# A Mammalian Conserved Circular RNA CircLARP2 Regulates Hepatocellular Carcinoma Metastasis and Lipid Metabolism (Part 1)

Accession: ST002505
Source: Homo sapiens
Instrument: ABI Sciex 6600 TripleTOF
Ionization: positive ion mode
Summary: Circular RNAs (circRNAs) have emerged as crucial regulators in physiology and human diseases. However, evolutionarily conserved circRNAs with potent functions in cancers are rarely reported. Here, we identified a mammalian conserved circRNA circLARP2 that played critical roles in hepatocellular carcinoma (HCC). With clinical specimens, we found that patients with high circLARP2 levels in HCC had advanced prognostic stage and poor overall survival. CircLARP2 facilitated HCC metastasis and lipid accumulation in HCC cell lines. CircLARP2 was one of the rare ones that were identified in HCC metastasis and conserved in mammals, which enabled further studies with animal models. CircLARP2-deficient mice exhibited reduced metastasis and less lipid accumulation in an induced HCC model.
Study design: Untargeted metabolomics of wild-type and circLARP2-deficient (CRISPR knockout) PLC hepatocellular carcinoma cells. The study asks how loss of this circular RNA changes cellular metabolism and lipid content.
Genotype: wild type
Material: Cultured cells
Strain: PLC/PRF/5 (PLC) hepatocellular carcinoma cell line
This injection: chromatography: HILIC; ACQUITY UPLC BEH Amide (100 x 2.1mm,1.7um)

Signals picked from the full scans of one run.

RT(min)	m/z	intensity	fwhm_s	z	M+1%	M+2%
10.08	814.5588	9.1e6	11	1	61	-
10.08	1591.1843	6.2e6	5	-	-	-
10.08	250.2524	5.0e6	5	-	-	-
10.08	488.4816	4.8e6	6	-	-	-
10.08	797.5251	3.7e6	7	-	-	-
10.09	1434.1238	1.4e7	7	1	91	-
10.09	1517.0755	9.7e6	6	-	-	-
10.09	1502.1488	8.5e6	9	1	110	-
10.09	838.5553	2.6e6	10	-	-	-
10.10	1464.1395	1.7e7	9	-	-	-
10.10	1493.1120	1.1e7	3	-	-	-
10.10	804.5520	9.3e6	7	1	52	-
10.10	1534.1464	3.3e6	7	-	-	-
10.10	522.5233	3.0e6	5	-	-	-
10.12	736.5252	7.2e6	8	1	51	-
10.12	540.5342	7.1e6	6	-	-	-
10.12	795.5686	5.2e6	3	-	-	-
10.12	832.5816	4.8e6	10	-	-	-
10.13	848.6152	9.3e6	9	1	46	-
10.13	741.5574	7.3e6	8	-	-	-
10.13	796.5226	5.2e6	8	-	-	-
10.13	738.5394	5.1e6	8	-	-	-
10.14	702.5864	5.7e6	6	-	-	-
10.14	805.6379	4.5e6	5	-	-	-
10.14	549.4864	2.8e6	10	-	-	-
10.14	728.5579	2.5e6	7	-	-	-
10.15	861.6670	4.0e6	6	-	-	-
10.15	217.9306	3.4e6	11	-	-	-
10.17	1460.1395	2.1e7	9	1	84	108
10.17	1510.1547	1.5e7	12	1	92	-
10.17	754.5354	1.1e7	8	-	-	-
10.17	1485.1374	7.8e6	11	-	-	-
10.17	643.5649	4.7e6	8	-	-	-
10.17	536.5021	4.5e6	7	-	-	-
10.17	1556.1729	4.1e6	4	-	-	-
10.17	1560.1520	3.4e6	7	-	-	-
10.17	1423.1263	3.2e6	5	-	-	-
10.17	765.5560	3.0e6	16	-	-	-
10.18	1512.1711	2.9e7	8	1	88	63
10.18	1486.1560	2.9e7	8	1	93	66
